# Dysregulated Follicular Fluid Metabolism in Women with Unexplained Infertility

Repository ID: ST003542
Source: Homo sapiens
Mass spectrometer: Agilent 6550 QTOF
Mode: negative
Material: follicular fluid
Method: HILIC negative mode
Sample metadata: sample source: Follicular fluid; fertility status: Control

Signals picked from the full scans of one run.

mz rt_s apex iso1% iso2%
265.0878 840 5.3e2 - -
215.0233 841 6.9e2 - -
187.0669 841 5.3e2 - -
306.0555 841 4.7e2 - -
177.0182 843 1.5e3 - -
635.0446 843 6.8e2 - -
419.0728 843 5.8e2 - -
419.1162 843 5.0e2 - -
193.0472 846 1.2e3 - -
390.1150 846 9.1e2 - -
402.1213 846 6.9e2 - -
210.9229 846 6.5e2 - -
185.8699 846 5.3e2 - -
177.9051 846 5.0e2 - -
414.1024 847 8.8e2 - -
137.0275 847 5.7e2 - -
191.0143 849 8.6e2 - -
190.0100 849 7.3e2 - -
431.1634 849 6.0e2 - -
445.0578 849 5.1e2 - -
488.1504 849 4.8e2 - -
203.8255 849 4.8e2 - -
332.0685 849 4.7e2 - -
382.0872 849 4.6e2 - -
443.0884 850 8.5e2 - -
375.0918 850 5.8e2 - -
215.0199 850 5.6e2 - -
371.0915 850 5.5e2 - -
254.0396 850 5.3e2 - -
461.1534 850 4.7e2 - -
425.0777 850 4.6e2 - -
402.1304 851 8.7e2 - -
237.0554 851 7.2e2 - -
379.0761 851 6.8e2 - -
137.0307 851 6.3e2 - -
277.0476 851 6.1e2 - -
146.8614 851 5.4e2 - -
306.0532 851 5.4e2 - -
421.0918 851 4.6e2 - -
459.1608 852 8.7e2 - -
451.0664 852 7.5e2 - -
430.1283 853 8.3e2 - -
465.0526 853 8.2e2 - -
141.0620 853 8.2e2 - -
431.1128 853 6.5e2 - -
473.0632 853 5.2e2 - -
321.0723 853 5.0e2 - -
172.9524 855 6.6e2 - -
171.0146 855 5.4e2 - -
291.0289 855 5.2e2 - -
343.1011 855 5.1e2 - -
387.0934 855 4.6e2 - -
108.0410 858 8.0e2 - -
529.2362 858 6.6e2 - -
489.1504 859 7.0e2 - -
265.0861 859 5.1e2 - -
321.0658 859 4.7e2 - -
261.8855 861 7.3e2 - -
282.0315 861 6.3e2 - -
128.0069 861 6.2e2 - -
203.7935 862 9.9e2 - -
254.0377 862 6.6e2 - -
382.0928 862 4.7e2 - -
263.8832 862 4.7e2 - -
126.9006 862 4.6e2 - -
445.0600 863 6.3e2 - -
291.0228 864 6.1e2 - -
317.0204 864 5.5e2 - -
474.1607 864 5.2e2 - -
419.1144 864 5.1e2 - -
309.0424 864 4.7e2 - -
433.1565 864 4.6e2 - -
319.0800 865 9.4e2 - -
304.0540 865 9.2e2 - -
362.1290 865 8.4e2 - -
174.0371 865 7.2e2 - -
137.0309 865 5.9e2 - -
350.1098 865 5.2e2 - -
290.0584 867 8.2e2 - -
473.1619 867 4.9e2 - -
290.0787 870 1.1e3 - -
332.0625 870 5.8e2 - -
231.9256 870 5.1e2 - -
251.0291 871 9.2e2 - -
371.0970 871 6.8e2 - -
524.0553 871 6.2e2 62 -
187.9364 871 5.7e2 - -
357.0754 871 5.6e2 - -
277.0457 871 5.0e2 - -
333.0961 873 6.8e2 - -
282.0342 873 6.7e2 - -
274.0962 873 6.6e2 - -
436.0631 873 5.5e2 - -
495.5561 874 5.7e2 - -
461.1580 874 5.0e2 - -
177.9041 875 4.6e2 - -
177.0353 876 1.4e3 - -
102.0517 876 1.1e3 - -
487.0530 876 9.4e2 - -
351.0850 877 6.6e2 - -
502.1984 877 5.3e2 - -
201.8284 882 8.4e2 - -
374.0777 882 7.4e2 - -
137.0276 882 5.9e2 - -
573.2555 883 8.5e2 - -
151.0217 885 6.7e2 - -
459.1570 886 1.0e3 - -
116.9229 886 8.1e2 - -
333.1011 886 6.9e2 - -
215.0246 886 6.9e2 - -
516.5569 886 5.4e2 - -
309.0366 886 5.2e2 - -
289.0609 887 6.9e2 - -
118.0255 887 5.1e2 - -
254.0378 887 5.0e2 - -
176.8307 888 1.2e3 - -
152.0297 888 8.5e2 - -
129.0150 888 8.0e2 - -
153.0154 888 5.5e2 - -
156.9347 888 5.0e2 - -
168.0242 889 7.6e2 - -
218.0616 889 4.7e2 - -
146.0208 891 8.9e2 - -
402.1328 891 8.0e2 - -
245.0898 891 7.2e2 - -
433.1662 891 6.1e2 - -
332.0649 891 5.4e2 - -
432.1280 891 5.1e2 - -
132.9916 891 5.1e2 - -
501.1671 891 4.8e2 - -
397.1625 891 4.7e2 - -
297.0183 894 8.2e2 - -
190.9938 894 6.0e2 - -
172.9514 894 4.8e2 - -
210.9250 896 6.6e2 - -
401.1215 896 4.7e2 - -
389.1056 898 1.2e3 - -
177.0342 899 1.2e3 - -
208.9077 899 6.3e2 - -
419.1163 899 4.8e2 - -
518.0551 899 4.7e2 - -
277.0450 900 7.0e2 - -
361.0905 900 6.4e2 - -
128.0067 900 5.7e2 - -
171.0143 900 5.3e2 - -
317.0203 900 5.1e2 - -
186.8662 902 7.6e2 - -
191.0145 902 6.4e2 - -
369.0916 902 4.9e2 - -
573.2624 905 7.4e2 - -
287.0649 905 7.1e2 - -
237.0549 905 5.1e2 - -
485.1735 905 5.1e2 - -
321.0639 905 5.1e2 - -
474.1633 905 4.8e2 - -
177.0180 906 1.4e3 - -
329.0817 906 8.7e2 - -
250.0683 906 6.2e2 - -
159.0070 906 6.2e2 - -
187.0659 906 5.3e2 - -
419.0712 906 4.8e2 - -
193.0476 908 8.6e2 - -
431.1173 909 7.1e2 - -
617.2883 909 5.2e2 - -
432.1236 911 4.6e2 - -
168.8301 912 8.3e2 - -
509.5401 912 5.6e2 - -
357.0803 914 8.6e2 - -
391.0933 914 7.7e2 - -
379.0746 914 7.5e2 - -
156.9374 914 5.7e2 - -
171.0094 914 5.1e2 - -
425.0789 914 4.7e2 - -
402.1257 917 8.7e2 - -
471.1577 917 6.5e2 - -
457.1783 917 6.5e2 - -
108.0411 917 5.1e2 - -
436.0637 918 7.1e2 - -
334.1366 918 5.4e2 - -
173.8374 918 5.1e2 - -
129.0155 918 5.0e2 - -
451.0649 920 7.3e2 - -
461.1549 920 5.5e2 - -
261.0490 921 6.7e2 - -
125.0203 921 6.2e2 - -
524.0563 921 5.7e2 - -
282.0317 922 6.9e2 - -
375.0873 922 5.8e2 - -
210.9241 922 5.4e2 - -
327.0073 923 1.5e3 - -
275.0835 923 6.7e2 - -
254.0341 923 6.6e2 - -
332.0671 923 5.5e2 - -
442.0970 923 5.3e2 - -
157.8577 923 4.7e2 - -
330.0758 923 4.6e2 - -
487.0565 924 8.1e2 - -
485.1614 924 4.8e2 - -
275.0452 926 1.1e3 - -
306.0548 926 5.2e2 - -
256.0512 926 4.9e2 - -
318.0510 932 5.2e2 - -
132.9934 934 8.3e2 - -
573.2530 934 7.8e2 - -
473.1640 934 6.9e2 - -
203.8253 934 4.6e2 - -
128.0301 935 1.1e3 - -
208.9282 935 9.8e2 - -
417.1143 935 9.6e2 - -
435.0723 935 9.3e2 - -
193.0465 935 7.1e2 - -
412.1054 935 6.5e2 - -
289.0632 935 6.1e2 - -
137.0289 936 7.1e2 - -
190.0097 938 7.2e2 - -
245.0899 938 5.5e2 - -
217.0242 938 4.6e2 - -
375.0934 940 6.1e2 - -
219.0421 940 4.6e2 - -
268.0781 943 5.1e2 - -
374.0804 944 7.7e2 - -
402.1221 944 7.6e2 - -
425.0805 944 6.4e2 - -
287.0631 944 6.3e2 - -
529.2365 945 1.1e3 - -
141.0619 945 9.7e2 - -
443.0894 945 9.0e2 - -
218.0598 945 5.0e2 - -
501.1585 946 5.8e2 - -
473.0593 946 5.7e2 - -
436.0683 947 6.7e2 - -
297.0763 949 7.5e2 - -
334.1347 949 5.1e2 - -
524.0622 949 4.7e2 - -
193.0450 952 9.7e2 - -
254.0376 952 7.4e2 - -
220.0573 952 6.5e2 - -
306.0516 952 5.8e2 - -
573.2590 955 9.8e2 44 -
210.9262 955 8.0e2 - -
432.1246 955 5.8e2 - -
337.9176 956 8.3e2 - -
375.0894 956 6.5e2 - -
421.0891 956 5.9e2 - -
225.0371 957 9.1e2 - -
378.0828 957 4.7e2 - -
290.0593 958 8.5e2 - -
201.8284 958 7.8e2 - -
461.1563 958 5.3e2 - -
419.1168 958 4.7e2 - -
217.0222 958 4.6e2 - -
351.0849 959 7.4e2 - -
471.1577 959 5.5e2 - -
419.0687 959 5.3e2 - -
335.1199 959 5.0e2 - -
304.0510 961 1.0e3 - -
402.1214 961 9.0e2 - -
516.5581 961 5.1e2 - -
291.0257 963 8.0e2 - -
374.0743 963 7.9e2 - -
254.0165 963 5.5e2 - -
137.0257 963 5.0e2 - -
170.8282 965 7.4e2 - -
171.0122 965 6.0e2 - -
174.0430 968 7.2e2 - -
617.2862 968 5.8e2 - -
218.0600 968 5.7e2 - -
258.9137 969 1.3e3 - -
133.0095 969 1.1e3 - -
135.0269 969 6.4e2 - -
382.0908 969 6.4e2 - -
260.8090 969 6.2e2 - -
146.0402 969 5.0e2 - -
208.9078 970 5.7e2 - -
250.0684 972 6.2e2 - -
134.9710 975 9.4e2 - -
371.0952 975 7.8e2 - -
265.0866 975 6.3e2 - -
187.0674 975 5.6e2 - -
379.0747 975 5.6e2 - -
219.0441 975 5.2e2 - -
404.1359 975 4.8e2 - -
263.0989 975 4.7e2 - -
193.0306 977 1.2e3 - -
442.0853 977 6.1e2 - -
179.0521 977 4.8e2 - -
360.0921 977 4.6e2 - -
190.0095 979 1.0e3 - -
193.0475 980 1.1e3 - -
156.9375 980 7.1e2 - -
215.0204 981 6.2e2 - -
397.1585 981 5.0e2 - -
261.0493 983 6.7e2 - -
333.1009 983 6.6e2 - -
208.9091 983 5.7e2 - -
168.8299 983 5.7e2 - -
474.1603 986 6.1e2 - -
125.0195 986 4.9e2 - -
362.1275 988 1.1e3 - -
151.0214 988 5.7e2 - -
391.0909 991 1.0e3 - -
465.0558 991 9.2e2 - -
236.9097 991 7.2e2 - -
170.8290 991 7.1e2 - -
428.1171 991 4.6e2 - -
731.0111 992 1.4e3 43 80
297.0203 992 8.3e2 - -
147.0046 992 5.7e2 - -
401.1196 992 5.1e2 - -
275.0451 993 1.1e3 - -
304.0536 993 1.1e3 - -
326.0149 993 9.5e2 - -
165.0332 993 7.2e2 - -
146.8618 993 6.1e2 - -
172.9522 993 6.1e2 - -
171.0082 993 5.5e2 - -
137.0258 993 5.4e2 - -
783.3725 995 1.1e3 60 -
811.3642 997 1.3e3 - -
367.2318 997 8.3e2 - -
332.0649 997 7.2e2 - -
287.0613 997 6.5e2 - -
506.2791 997 5.9e2 - -
173.8364 997 4.8e2 - -
455.2040 997 4.8e2 - -
196.8716 1000 1.1e3 - -
685.4488 1000 7.3e2 - -
457.1785 1000 6.2e2 - -
263.8819 1000 6.0e2 - -
450.5609 1000 4.9e2 - -
177.0348 1002 1.4e3 - -
152.0303 1002 7.3e2 - -
425.0782 1002 6.5e2 - -
397.1646 1002 5.8e2 - -
186.0711 1004 1.4e3 - -
430.1294 1004 9.3e2 - -
190.9934 1004 6.2e2 - -
650.0604 1004 5.9e2 - -
473.0600 1006 1.2e3 64 -
471.3205 1006 1.1e3 - -
817.1238 1006 9.5e2 - -
433.1616 1006 7.8e2 - -
419.0677 1006 7.6e2 - -
367.0572 1006 7.5e2 - -
412.1059 1006 6.2e2 - -
458.0524 1006 5.8e2 - -
525.3662 1009 1.4e3 - -
457.3057 1009 1.4e3 - -
442.0612 1009 1.3e3 - -
450.0558 1009 9.6e2 - -
524.0547 1009 9.5e2 90 -
493.2797 1009 8.3e2 - -
254.0380 1009 8.2e2 - -
123.8977 1009 7.2e2 - -
390.1168 1012 1.2e3 - -
515.0439 1012 1.2e3 - -
451.5664 1012 1.2e3 - -
989.0496 1012 1.1e3 - -
174.9439 1012 1.1e3 - -
835.0101 1012 9.4e2 - -
833.0159 1012 9.1e2 - -
957.0180 1012 8.8e2 - -
524.0475 1012 8.7e2 - -
125.0208 1012 7.7e2 - -
817.0254 1012 7.5e2 - -
696.4490 1012 6.3e2 - -
327.0050 1014 1.4e3 - -
961.0312 1014 1.3e3 - -
893.0228 1014 1.3e3 - -
981.0391 1014 1.3e3 - -
899.0204 1014 1.2e3 - -
975.0376 1014 1.2e3 - -
999.0448 1014 1.2e3 - -
987.0327 1014 1.2e3 - -
993.0406 1014 1.1e3 - -
431.1642 1014 1.1e3 - -
935.0300 1014 1.1e3 - -
851.0221 1014 1.0e3 - -
953.0332 1014 1.0e3 - -
871.0266 1014 1.0e3 - -
414.1051 1014 1.0e3 - -
811.0217 1014 1.0e3 - -
875.0284 1014 1.0e3 - -
929.0358 1014 1.0e3 - -
797.0154 1014 9.9e2 - -
873.0228 1014 9.8e2 - -
907.0323 1014 9.8e2 - -
855.0200 1014 9.6e2 - -
863.0292 1014 9.5e2 - -
791.0098 1014 9.3e2 - -
825.0111 1014 9.1e2 - -
737.0074 1014 8.6e2 - -
743.0155 1014 8.3e2 - -
779.0092 1014 8.2e2 - -
815.0145 1014 8.1e2 - -
859.0241 1014 8.0e2 - -
783.0151 1014 8.0e2 - -
795.0143 1014 7.8e2 - -
701.0028 1014 7.7e2 - -
747.0113 1014 7.5e2 - -
